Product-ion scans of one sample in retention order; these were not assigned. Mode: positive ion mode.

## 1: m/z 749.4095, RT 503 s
{749.408, 100}
{629.461, 40}
{648.461, 11}
{747.554, 10}
{185.130, 8}
{173.157, 8}
{630.466, 6}
{124.121, 5}
{208.139, 5}
{177.051, 4}
{269.723, 4}
{369.263, 4}
{374.227, 4}
{488.338, 4}

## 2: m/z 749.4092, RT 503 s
{749.407, 100}
{629.458, 19}
{630.463, 8}
{743.067, 4}
{649.481, 4}
{301.214, 4}
{173.157, 4}
{585.428, 3}
{648.473, 3}
{747.559, 3}
{232.204, 3}
{185.139, 3}
{631.476, 3}
{272.197, 3}

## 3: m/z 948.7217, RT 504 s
{948.717, 100}
{931.707, 9}
{173.157, 9}
{308.734, 8}
{284.808, 7}
{477.233, 7}
{515.336, 7}
{779.635, 7}
{932.696, 7}
{945.662, 7}
{207.139, 7}
{315.955, 7}
{342.922, 7}
{457.335, 7}

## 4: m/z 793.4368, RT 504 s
{793.436, 100}
{673.487, 30}
{674.484, 16}
{309.129, 8}
{692.493, 8}
{791.670, 7}
{467.244, 6}
{791.564, 6}
{283.056, 6}
{123.084, 5}
{207.013, 5}
{580.419, 5}
{689.936, 5}
{693.494, 5}

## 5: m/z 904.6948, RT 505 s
{904.687, 100}
{177.112, 14}
{888.665, 13}
{901.650, 10}
{889.661, 9}
{750.397, 9}
{128.956, 8}
{395.269, 8}
{455.324, 8}
{74.982, 8}
{349.265, 8}
{145.094, 7}
{221.111, 7}
{315.291, 7}

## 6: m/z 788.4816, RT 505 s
{691.496, 100}
{692.497, 42}
{673.489, 17}
{693.511, 11}
{364.252, 9}
{317.381, 8}
{447.342, 8}
{489.301, 8}
{785.578, 8}
{786.590, 8}
{193.117, 7}
{688.540, 7}
{453.332, 7}
{538.446, 7}

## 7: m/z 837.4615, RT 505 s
{837.461, 100}
{717.511, 29}
{719.509, 10}
{735.529, 8}
{736.514, 8}
{738.527, 8}
{375.193, 8}
{231.214, 7}
{328.262, 7}
{491.361, 7}
{833.587, 7}
{185.131, 6}
{337.099, 6}
{477.333, 6}

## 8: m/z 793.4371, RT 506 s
{793.436, 100}
{673.484, 16}
{692.501, 7}
{674.487, 6}
{693.508, 5}
{287.149, 4}
{309.133, 3}
{629.452, 3}
{327.136, 3}
{689.451, 3}
{694.510, 3}
{713.532, 3}
{107.006, 3}
{433.118, 3}

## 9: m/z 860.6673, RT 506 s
{860.665, 100}
{843.635, 19}
{162.100, 8}
{489.354, 7}
{132.984, 7}
{212.983, 7}
{225.085, 7}
{522.901, 6}
{844.648, 6}
{307.287, 6}
{688.323, 6}
{488.325, 5}
{491.436, 5}
{537.570, 5}

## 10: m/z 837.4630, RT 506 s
{837.461, 100}
{717.514, 34}
{736.531, 15}
{365.130, 13}
{737.534, 10}
{718.526, 8}
{735.523, 7}
{141.113, 7}
{234.180, 7}
{239.172, 7}
{151.146, 6}
{301.221, 6}
{361.109, 6}
{450.338, 6}

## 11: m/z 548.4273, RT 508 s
{548.425, 100}
{539.910, 67}
{540.414, 64}
{542.389, 33}
{540.912, 21}
{173.154, 20}
{117.090, 16}
{356.784, 14}
{231.195, 13}
{214.156, 13}
{541.415, 12}
{272.695, 12}
{542.897, 10}
{272.197, 8}

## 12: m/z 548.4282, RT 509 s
{548.427, 100}
{539.912, 88}
{540.412, 44}
{542.392, 29}
{540.913, 22}
{269.719, 17}
{542.892, 17}
{173.153, 15}
{231.195, 12}
{298.741, 11}
{115.114, 9}
{270.222, 9}
{295.227, 9}
{543.394, 9}

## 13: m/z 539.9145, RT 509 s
{539.912, 100}
{537.581, 68}
{173.152, 61}
{269.718, 60}
{536.570, 51}
{117.091, 36}
{231.193, 33}
{214.155, 26}
{115.111, 24}
{174.155, 24}
{175.132, 18}
{298.735, 17}
{272.200, 17}
{327.762, 17}

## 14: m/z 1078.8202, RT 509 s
{1078.815, 100}
{289.237, 9}
{231.191, 9}
{173.154, 8}
{405.337, 6}
{165.104, 6}
{236.141, 6}
{266.149, 5}
{460.355, 5}
{823.607, 5}
{1012.298, 5}
{342.020, 5}
{455.245, 5}
{478.337, 5}

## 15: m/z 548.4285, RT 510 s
{548.425, 100}
{539.913, 61}
{540.416, 48}
{542.390, 20}
{173.154, 18}
{540.917, 13}
{115.111, 12}
{298.740, 12}
{231.196, 11}
{542.889, 11}
{269.721, 9}
{301.218, 9}
{243.173, 8}
{175.132, 7}

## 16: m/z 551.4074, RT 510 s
{551.405, 100}
{548.926, 78}
{548.425, 68}
{540.414, 63}
{539.912, 46}
{173.154, 34}
{542.389, 33}
{542.890, 27}
{549.426, 26}
{272.197, 17}
{540.917, 17}
{115.112, 16}
{231.195, 15}
{270.220, 14}

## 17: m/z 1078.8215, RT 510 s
{1078.815, 100}
{173.155, 6}
{300.211, 4}
{595.878, 4}
{1074.700, 4}
{141.127, 4}
{231.200, 4}
{781.402, 3}
{425.329, 3}
{519.121, 3}
{631.465, 3}
{115.114, 3}
{117.009, 3}
{482.289, 3}

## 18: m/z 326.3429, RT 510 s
{326.341, 100}
{293.210, 11}
{251.851, 8}
{245.879, 8}
{268.167, 7}
{245.227, 7}
{284.295, 7}
{252.090, 6}
{226.896, 6}
{288.862, 6}

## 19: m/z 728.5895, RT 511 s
{728.589, 100}
{337.102, 25}
{711.564, 17}
{712.558, 15}
{338.108, 12}
{133.087, 7}
{385.366, 6}
{174.156, 5}
{204.160, 5}
{386.371, 5}
{473.445, 5}
{339.129, 5}
{576.680, 5}
{713.580, 5}

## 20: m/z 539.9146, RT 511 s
{536.577, 100}
{537.580, 94}
{539.909, 90}
{173.153, 83}
{269.718, 43}
{231.197, 35}
{270.223, 30}
{537.378, 26}
{115.112, 25}
{272.198, 25}
{175.130, 24}
{284.292, 23}
{347.279, 20}
{327.760, 20}

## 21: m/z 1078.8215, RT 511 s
{1078.819, 100}
{115.116, 6}
{1062.812, 5}
{117.093, 5}
{222.159, 4}
{249.060, 4}
{903.700, 4}
{284.261, 4}
{317.141, 4}
{335.219, 4}
{348.277, 4}
{484.340, 4}
{547.638, 4}
{429.307, 4}

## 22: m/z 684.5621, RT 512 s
{684.561, 100}
{667.529, 34}
{668.537, 12}
{415.248, 10}
{682.511, 6}
{478.925, 6}
{221.137, 5}
{129.071, 5}
{298.748, 5}
{309.224, 5}
{313.246, 5}
{682.369, 5}
{262.838, 4}
{338.096, 4}

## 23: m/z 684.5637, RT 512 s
{684.562, 100}
{667.535, 40}
{668.534, 18}
{669.539, 9}
{177.114, 8}
{221.139, 5}
{309.191, 5}
{337.106, 5}
{385.361, 5}
{253.287, 5}
{415.255, 5}
{491.435, 5}
{133.086, 5}
{265.161, 5}

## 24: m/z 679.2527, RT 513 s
{365.136, 100}
{337.105, 40}
{366.136, 24}
{338.113, 11}
{367.139, 9}
{677.457, 7}
{141.122, 5}
{283.262, 4}
{152.005, 4}
{339.125, 4}
{475.736, 4}
{125.098, 4}
{676.531, 4}
{101.061, 3}

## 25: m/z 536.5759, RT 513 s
{536.574, 100}
{284.292, 30}
{231.197, 16}
{173.155, 13}
{285.297, 11}
{175.136, 9}
{519.416, 8}
{293.023, 8}
{232.189, 7}
{233.175, 7}
{299.247, 7}
{406.335, 7}
{157.124, 7}
{236.245, 7}

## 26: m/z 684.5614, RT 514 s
{684.561, 100}
{667.535, 22}
{682.509, 11}
{455.245, 11}
{682.966, 11}
{121.105, 10}
{669.533, 10}
{668.543, 10}
{91.052, 9}
{109.100, 9}
{230.157, 9}
{287.165, 9}
{533.089, 9}
{682.593, 9}

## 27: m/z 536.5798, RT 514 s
{536.576, 100}
{284.293, 12}
{255.171, 9}
{166.007, 9}
{251.185, 8}
{284.114, 8}
{309.227, 8}
{312.231, 8}
{467.347, 8}
{107.967, 8}
{394.732, 8}
{517.392, 8}
{116.103, 8}
{163.113, 8}

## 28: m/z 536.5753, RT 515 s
{536.573, 100}
{284.292, 17}
{242.845, 7}
{133.089, 6}
{311.301, 6}
{155.181, 6}
{221.152, 6}
{339.290, 6}
{491.370, 6}
{117.093, 6}
{113.125, 5}
{247.168, 5}
{152.162, 5}
{184.889, 5}

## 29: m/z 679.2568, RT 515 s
{365.136, 100}
{337.103, 53}
{366.135, 35}
{338.109, 12}
{283.263, 6}
{144.074, 5}
{497.329, 5}
{160.104, 4}
{227.111, 4}
{121.101, 4}
{309.185, 4}
{677.462, 4}
{624.574, 4}
{637.474, 4}

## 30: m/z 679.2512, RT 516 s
{365.136, 100}
{337.104, 70}
{366.139, 51}
{338.107, 21}
{677.474, 12}
{371.302, 8}
{675.412, 8}
{261.113, 7}
{367.149, 7}
{135.118, 7}
{142.947, 7}
{579.371, 7}
{283.264, 7}
{199.162, 7}

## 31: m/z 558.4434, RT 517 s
{558.440, 100}
{521.424, 24}
{247.184, 14}
{201.089, 13}
{246.862, 13}
{147.115, 12}
{208.176, 12}
{298.182, 11}
{333.292, 11}
{550.895, 11}
{167.071, 11}
{552.918, 11}
{142.985, 10}
{215.121, 10}

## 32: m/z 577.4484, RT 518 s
{577.447, 100}
{569.434, 52}
{568.933, 33}
{117.091, 20}
{261.103, 16}
{575.415, 16}
{338.106, 15}
{231.190, 15}
{405.323, 15}
{291.216, 13}
{173.154, 13}
{337.107, 13}
{175.133, 12}
{322.906, 12}

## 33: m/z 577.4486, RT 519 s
{577.446, 100}
{568.933, 43}
{569.433, 40}
{571.414, 20}
{571.908, 14}
{115.112, 10}
{117.091, 9}
{536.572, 8}
{231.193, 7}
{298.740, 7}
{572.420, 7}
{569.934, 6}
{173.154, 6}
{174.158, 6}

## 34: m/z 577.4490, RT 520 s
{577.446, 100}
{568.932, 48}
{569.435, 24}
{173.154, 18}
{571.411, 14}
{569.935, 10}
{115.112, 10}
{571.909, 10}
{117.094, 9}
{231.195, 8}
{570.434, 8}
{175.136, 7}
{298.740, 5}
{232.200, 4}

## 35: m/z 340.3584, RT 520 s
{340.358, 100}
{338.106, 10}
{163.075, 6}
{338.340, 1}
{105.033, 1}
{317.707, 1}
{193.126, 1}
{336.111, 1}
{141.111, 1}
{203.017, 1}
{207.157, 1}

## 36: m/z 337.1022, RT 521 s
{337.104, 100}
{107.967, 2}
{319.297, 2}
{306.879, 2}
{131.071, 2}
{192.946, 2}
{294.032, 2}
{183.178, 2}
{332.338, 2}
{335.180, 2}

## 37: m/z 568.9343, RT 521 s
{568.935, 100}
{173.154, 62}
{231.194, 33}
{269.717, 33}
{233.171, 30}
{327.763, 21}
{214.155, 20}
{115.111, 16}
{289.239, 16}
{301.218, 15}
{272.697, 14}
{298.743, 14}
{117.090, 12}
{175.135, 12}

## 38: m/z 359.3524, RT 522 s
{163.075, 100}
{105.034, 34}
{164.081, 18}
{342.189, 5}
{92.060, 5}
{107.072, 5}
{109.071, 4}
{165.083, 4}
{162.977, 4}
{289.095, 4}

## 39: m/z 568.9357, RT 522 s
{568.933, 100}
{173.153, 64}
{231.196, 48}
{298.742, 32}
{270.220, 31}
{117.092, 23}
{243.178, 23}
{115.112, 23}
{269.720, 20}
{174.156, 18}
{233.172, 17}
{405.321, 15}
{272.198, 14}
{327.760, 13}

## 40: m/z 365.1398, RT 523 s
{365.136, 100}
{294.686, 1}
{135.115, 1}
{130.076, 1}
{180.048, 1}
{214.841, 1}
{286.283, 1}
{331.748, 1}
{234.893, 1}
{244.099, 1}
{299.209, 1}
{347.310, 1}
{243.094, 1}
{107.964, 1}

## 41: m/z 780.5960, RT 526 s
{365.136, 100}
{780.594, 35}
{366.140, 20}
{173.153, 7}
{441.294, 6}
{778.669, 5}
{115.112, 4}
{243.103, 4}
{283.257, 4}
{772.568, 4}
{337.104, 4}
{338.106, 4}
{445.311, 3}
{772.015, 3}

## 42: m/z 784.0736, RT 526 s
{365.136, 100}
{366.139, 21}
{781.096, 15}
{784.070, 10}
{780.595, 9}
{781.595, 9}
{782.090, 8}
{367.143, 4}
{173.153, 3}
{471.310, 3}
{117.090, 2}
{301.732, 2}
{347.269, 2}
{775.538, 2}

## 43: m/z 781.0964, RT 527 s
{365.136, 100}
{781.093, 23}
{366.139, 21}
{441.302, 5}
{233.179, 5}
{115.113, 4}
{117.093, 4}
{367.149, 4}
{173.154, 3}
{115.077, 3}
{779.500, 3}
{281.049, 3}
{231.195, 3}
{262.197, 3}

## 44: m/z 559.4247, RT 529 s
{141.114, 100}
{112.086, 29}
{142.117, 11}
{233.178, 9}
{269.736, 8}
{298.731, 8}
{310.337, 7}
{143.125, 7}
{175.125, 6}
{477.364, 6}
{405.322, 6}
{214.157, 6}
{368.789, 6}
{453.228, 6}

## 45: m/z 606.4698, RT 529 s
{606.466, 100}
{597.951, 24}
{598.447, 21}
{289.237, 15}
{441.286, 14}
{591.571, 13}
{101.097, 12}
{598.956, 11}
{603.394, 11}
{253.995, 11}
{269.714, 10}
{600.431, 10}
{600.931, 10}
{603.937, 9}

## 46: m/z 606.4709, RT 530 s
{606.468, 100}
{597.953, 32}
{598.457, 16}
{598.959, 13}
{173.152, 12}
{600.943, 11}
{328.270, 8}
{365.137, 8}
{599.455, 7}
{115.112, 7}
{231.190, 7}
{233.170, 6}
{604.558, 6}
{395.681, 6}

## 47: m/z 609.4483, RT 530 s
{606.468, 100}
{609.450, 95}
{606.969, 74}
{607.467, 51}
{597.955, 38}
{598.960, 25}
{117.092, 20}
{173.155, 18}
{231.195, 18}
{598.463, 18}
{600.934, 18}
{424.356, 14}
{270.710, 14}
{175.132, 13}

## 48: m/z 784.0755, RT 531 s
{365.136, 100}
{366.140, 22}
{781.096, 16}
{781.595, 14}
{780.593, 11}
{784.073, 9}
{173.155, 5}
{782.099, 4}
{115.112, 4}
{367.139, 4}
{233.173, 3}
{442.300, 3}

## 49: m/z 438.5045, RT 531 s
{438.503, 100}
{195.117, 15}
{421.356, 15}
{391.348, 13}
{133.086, 11}
{190.905, 11}
{355.127, 10}
{98.979, 9}
{315.295, 8}
{377.168, 8}
{436.408, 8}
{195.012, 8}
{359.324, 8}
{436.273, 8}

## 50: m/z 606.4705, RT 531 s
{606.468, 100}
{597.951, 20}
{598.457, 19}
{598.962, 14}
{600.938, 7}
{600.432, 6}
{599.458, 6}
{233.172, 6}
{173.153, 5}
{115.111, 5}
{117.092, 4}
{298.740, 4}
{423.361, 4}
{327.763, 4}

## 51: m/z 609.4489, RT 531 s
{606.968, 100}
{609.446, 85}
{606.468, 81}
{423.362, 76}
{607.469, 56}
{600.429, 29}
{598.456, 27}
{173.154, 22}
{597.951, 21}
{424.362, 20}
{601.435, 16}
{115.112, 15}
{598.959, 14}
{231.198, 14}

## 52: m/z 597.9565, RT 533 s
{597.951, 100}
{231.195, 51}
{141.114, 35}
{173.153, 33}
{269.722, 32}
{272.198, 25}
{233.175, 21}
{214.155, 19}
{174.156, 16}
{299.249, 15}
{115.110, 14}
{289.234, 14}
{327.763, 14}
{261.222, 13}

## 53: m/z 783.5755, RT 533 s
{365.136, 100}
{781.093, 53}
{780.592, 33}
{783.568, 32}
{366.140, 26}
{781.598, 20}
{173.152, 8}
{175.132, 5}
{231.195, 5}
{367.139, 4}
{117.092, 4}
{115.114, 4}
{273.208, 3}
{233.179, 3}

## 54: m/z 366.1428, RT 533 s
{366.138, 100}
{243.099, 8}
{151.095, 4}
{270.108, 4}
{291.232, 4}
{302.309, 4}
{350.280, 4}
{364.214, 4}
{284.293, 4}
{320.175, 4}
{328.064, 4}

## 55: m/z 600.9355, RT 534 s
{173.155, 100}
{597.951, 67}
{598.450, 62}
{598.958, 48}
{115.111, 47}
{231.194, 43}
{600.933, 41}
{214.158, 34}
{243.172, 31}
{241.198, 28}
{233.176, 27}
{117.091, 26}
{289.234, 23}
{270.222, 21}

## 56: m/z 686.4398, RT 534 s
{686.439, 100}
{384.150, 20}
{684.026, 20}
{111.117, 19}
{383.142, 19}
{665.455, 17}
{684.451, 17}
{634.476, 17}
{251.220, 15}
{206.136, 15}
{301.224, 15}
{655.557, 15}
{305.254, 14}
{527.297, 14}

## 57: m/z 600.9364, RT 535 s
{598.452, 100}
{598.958, 67}
{173.153, 55}
{231.194, 44}
{115.111, 40}
{600.936, 38}
{301.216, 37}
{269.717, 33}
{597.952, 30}
{272.201, 25}
{233.175, 24}
{241.196, 24}
{117.090, 23}
{289.234, 21}

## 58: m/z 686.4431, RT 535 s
{686.440, 100}
{157.124, 33}
{665.459, 20}
{440.203, 17}
{273.200, 14}
{681.491, 13}
{684.527, 13}
{117.092, 12}
{348.775, 12}
{458.258, 12}
{232.170, 12}
{317.186, 12}
{370.092, 12}
{609.395, 12}

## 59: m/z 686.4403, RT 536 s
{686.439, 100}
{683.507, 12}
{253.184, 7}
{157.118, 7}
{233.174, 6}
{666.472, 6}
{206.139, 6}
{684.623, 6}
{665.454, 6}
{497.270, 5}
{683.561, 5}
{115.082, 5}
{365.950, 5}
{655.379, 4}

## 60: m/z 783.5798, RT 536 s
{365.135, 100}
{780.592, 41}
{783.574, 32}
{366.138, 31}
{781.092, 31}
{781.592, 20}
{173.153, 10}
{117.092, 7}
{115.111, 4}
{231.192, 3}
{233.172, 3}
{777.222, 2}
{772.578, 2}

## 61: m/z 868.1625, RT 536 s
{868.160, 100}
{231.192, 20}
{173.151, 18}
{115.111, 14}
{233.177, 12}
{117.090, 9}
{864.663, 9}
{214.154, 7}
{251.176, 7}
{349.259, 7}
{482.342, 7}
{226.950, 6}
{611.431, 6}
{611.935, 6}

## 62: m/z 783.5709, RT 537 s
{365.136, 100}
{781.093, 76}
{780.593, 58}
{781.594, 54}
{783.572, 52}
{366.137, 26}
{367.140, 7}
{173.153, 6}
{115.112, 5}
{233.171, 4}
{774.568, 3}
{441.300, 3}
{175.132, 3}
{327.765, 3}

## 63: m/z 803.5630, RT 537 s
{141.114, 100}
{803.559, 49}
{495.262, 36}
{733.506, 17}
{439.192, 15}
{552.329, 14}
{112.085, 14}
{734.511, 12}
{560.904, 10}
{305.871, 10}
{317.208, 10}
{754.389, 10}
{111.042, 9}
{360.754, 9}

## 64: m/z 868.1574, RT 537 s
{868.152, 100}
{117.092, 32}
{173.154, 27}
{231.196, 22}
{115.111, 20}
{255.235, 17}
{289.232, 14}
{347.276, 12}
{284.255, 11}
{427.295, 11}
{227.199, 11}
{214.154, 10}
{337.108, 10}
{385.808, 10}

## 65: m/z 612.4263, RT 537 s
{609.446, 100}
{609.947, 95}
{608.944, 91}
{612.425, 41}
{610.450, 27}
{600.430, 15}
{600.934, 13}
{173.152, 8}
{601.430, 8}
{417.289, 8}
{272.192, 7}
{301.219, 7}
{609.512, 6}
{602.443, 6}

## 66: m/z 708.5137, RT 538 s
{365.133, 100}
{663.449, 21}
{366.141, 21}
{383.142, 16}
{439.202, 15}
{495.266, 14}
{327.077, 14}
{708.503, 11}
{665.456, 10}
{270.213, 8}
{664.453, 8}
{440.198, 7}
{269.726, 7}
{337.231, 7}

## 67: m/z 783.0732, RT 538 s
{365.135, 100}
{780.593, 99}
{783.071, 80}
{781.094, 59}
{366.139, 30}
{173.153, 11}
{117.090, 11}
{115.112, 7}
{781.241, 6}
{175.131, 6}
{772.576, 6}
{272.197, 5}
{441.304, 4}
{233.177, 4}

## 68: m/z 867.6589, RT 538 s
{867.662, 100}
{173.153, 37}
{115.111, 27}
{233.173, 26}
{232.188, 19}
{117.092, 17}
{231.193, 17}
{337.106, 14}
{174.150, 11}
{857.087, 11}
{214.151, 11}
{504.396, 11}
{570.888, 11}
{785.531, 11}

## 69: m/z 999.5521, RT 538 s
{337.106, 100}
{685.436, 35}
{338.107, 26}
{686.434, 13}
{339.112, 12}
{997.242, 9}
{91.058, 7}
{299.066, 7}
{507.114, 7}
{807.573, 6}
{363.244, 6}
{495.257, 6}
{341.160, 6}
{588.924, 6}

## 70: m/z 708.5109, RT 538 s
{365.136, 100}
{663.452, 31}
{366.142, 28}
{708.519, 22}
{383.141, 19}
{439.198, 18}
{495.266, 15}
{367.136, 9}
{664.456, 8}
{307.109, 8}
{607.398, 8}
{328.080, 7}
{440.207, 7}
{495.323, 7}

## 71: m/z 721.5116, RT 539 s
{685.434, 100}
{721.505, 60}
{719.872, 19}
{283.264, 10}
{381.102, 10}
{115.109, 9}
{433.308, 9}
{233.171, 8}
{591.905, 8}
{718.510, 8}
{173.163, 8}
{242.183, 8}
{409.813, 8}
{434.978, 8}

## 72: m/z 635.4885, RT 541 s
{635.487, 100}
{233.173, 18}
{173.156, 11}
{629.962, 11}
{627.481, 10}
{633.418, 10}
{283.257, 10}
{626.972, 10}
{617.464, 9}
{169.033, 8}
{327.917, 8}
{337.105, 8}
{230.897, 8}
{395.301, 8}

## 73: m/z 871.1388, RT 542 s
{871.130, 100}
{868.156, 98}
{867.655, 78}
{868.657, 52}
{117.089, 36}
{173.153, 30}
{869.149, 29}
{337.108, 21}
{441.291, 17}
{175.130, 16}
{231.197, 16}
{455.318, 16}
{859.635, 15}
{145.126, 14}

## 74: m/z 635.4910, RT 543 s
{635.489, 100}
{626.979, 11}
{627.472, 8}
{231.197, 7}
{115.112, 6}
{629.444, 5}
{173.152, 5}
{301.215, 5}
{633.490, 4}
{175.132, 4}
{633.430, 3}
{629.403, 3}
{117.092, 3}
{567.757, 3}

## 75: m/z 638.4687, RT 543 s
{638.468, 100}
{635.989, 71}
{635.488, 67}
{636.490, 43}
{627.472, 20}
{629.457, 17}
{635.557, 16}
{115.110, 15}
{626.972, 13}
{365.134, 13}
{231.191, 12}
{233.171, 9}
{627.983, 8}
{117.093, 8}

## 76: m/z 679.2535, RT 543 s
{365.135, 100}
{663.452, 65}
{337.105, 55}
{439.203, 28}
{664.456, 25}
{383.140, 24}
{327.079, 19}
{495.268, 18}
{366.141, 16}
{440.208, 12}
{367.142, 9}
{251.048, 7}
{421.348, 6}
{384.147, 6}

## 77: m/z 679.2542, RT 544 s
{365.136, 100}
{337.104, 76}
{663.453, 56}
{366.140, 31}
{664.455, 31}
{383.136, 23}
{439.201, 17}
{495.258, 14}
{327.076, 13}
{338.106, 11}
{328.077, 10}
{440.204, 9}
{365.186, 8}
{677.464, 7}

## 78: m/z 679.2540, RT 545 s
{365.137, 100}
{337.106, 57}
{366.140, 29}
{663.455, 23}
{338.105, 20}
{440.209, 14}
{439.198, 14}
{367.144, 12}
{664.458, 11}
{251.050, 8}
{607.385, 8}
{383.144, 7}
{676.485, 6}
{677.509, 6}

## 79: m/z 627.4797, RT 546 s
{627.479, 100}
{173.153, 69}
{231.196, 38}
{115.112, 33}
{289.238, 32}
{269.721, 27}
{298.739, 27}
{301.218, 18}
{214.153, 16}
{233.175, 16}
{291.218, 15}
{117.090, 15}
{272.695, 14}
{299.238, 13}

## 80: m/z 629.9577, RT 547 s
{627.479, 100}
{626.979, 87}
{173.153, 78}
{627.977, 51}
{231.195, 44}
{629.959, 41}
{115.111, 36}
{272.197, 31}
{233.178, 29}
{243.176, 25}
{269.720, 24}
{214.156, 22}
{117.090, 21}
{289.239, 20}

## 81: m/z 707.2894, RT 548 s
{365.136, 100}
{366.140, 25}
{705.491, 7}
{273.208, 6}
{313.730, 5}
{351.223, 5}
{215.156, 5}
{270.222, 5}
{549.436, 5}
{233.171, 5}
{284.868, 5}
{298.762, 5}
{469.142, 5}
{90.013, 5}

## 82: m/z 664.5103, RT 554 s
{664.508, 100}
{655.999, 19}
{656.495, 13}
{173.151, 12}
{283.260, 11}
{657.005, 10}
{241.203, 9}
{662.481, 9}
{291.222, 9}
{115.076, 8}
{661.468, 8}
{327.758, 8}
{429.283, 8}
{495.267, 8}

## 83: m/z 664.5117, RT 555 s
{664.511, 100}
{655.998, 15}
{173.155, 12}
{117.090, 7}
{656.490, 7}
{243.177, 6}
{175.133, 6}
{298.742, 6}
{233.176, 6}
{328.259, 5}
{656.997, 5}
{231.194, 5}
{365.130, 5}
{661.467, 5}

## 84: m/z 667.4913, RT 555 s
{667.486, 100}
{665.011, 91}
{664.513, 84}
{665.516, 27}
{173.154, 19}
{655.998, 15}
{656.499, 11}
{115.112, 11}
{231.192, 10}
{117.091, 8}
{233.175, 8}
{301.214, 7}
{311.295, 7}
{289.236, 6}

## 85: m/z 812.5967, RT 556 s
{810.117, 100}
{809.611, 71}
{365.137, 59}
{810.618, 56}
{812.588, 55}
{173.155, 28}
{118.096, 15}
{366.140, 14}
{115.115, 10}
{670.486, 8}
{115.075, 8}
{185.139, 8}
{487.325, 8}
{117.091, 8}

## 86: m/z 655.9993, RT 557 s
{655.996, 100}
{173.154, 62}
{338.104, 33}
{330.242, 29}
{269.718, 27}
{337.106, 24}
{115.111, 20}
{385.793, 20}
{233.178, 18}
{298.737, 18}
{214.154, 17}
{289.235, 16}
{654.499, 16}
{174.161, 16}

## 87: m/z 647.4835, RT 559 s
{337.103, 100}
{233.175, 24}
{231.198, 14}
{117.093, 12}
{338.111, 12}
{644.961, 11}
{175.131, 10}
{297.279, 10}
{645.496, 10}
{301.218, 10}
{644.517, 10}
{330.203, 9}
{298.292, 9}
{347.121, 9}

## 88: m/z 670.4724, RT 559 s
{667.489, 100}
{666.988, 90}
{667.992, 52}
{668.492, 17}
{670.469, 15}
{173.154, 7}
{115.112, 4}
{658.470, 3}
{658.980, 3}
{185.135, 2}

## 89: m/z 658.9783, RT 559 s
{655.997, 100}
{173.153, 86}
{269.718, 69}
{656.496, 59}
{656.998, 50}
{658.974, 48}
{115.110, 46}
{117.090, 32}
{231.196, 29}
{298.739, 28}
{327.760, 22}
{233.175, 20}
{270.223, 19}
{301.224, 19}

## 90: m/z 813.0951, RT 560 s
{810.115, 100}
{809.612, 70}
{813.092, 67}
{810.616, 62}
{365.135, 59}
{173.154, 31}
{811.115, 26}
{115.111, 19}
{366.143, 13}
{117.091, 13}
{185.129, 10}
{809.699, 10}
{231.197, 10}
{233.173, 8}

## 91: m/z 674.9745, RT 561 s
{365.136, 100}
{337.105, 85}
{674.974, 45}
{255.232, 29}
{671.481, 17}
{670.969, 15}
{115.112, 14}
{672.564, 13}
{671.968, 11}
{227.199, 11}
{672.498, 10}
{256.237, 9}
{217.182, 8}
{173.158, 8}

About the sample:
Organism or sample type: Homo sapiens
MS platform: maXis
Preparation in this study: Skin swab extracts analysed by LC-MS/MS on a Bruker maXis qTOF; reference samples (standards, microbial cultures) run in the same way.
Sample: material: skin swab
Study: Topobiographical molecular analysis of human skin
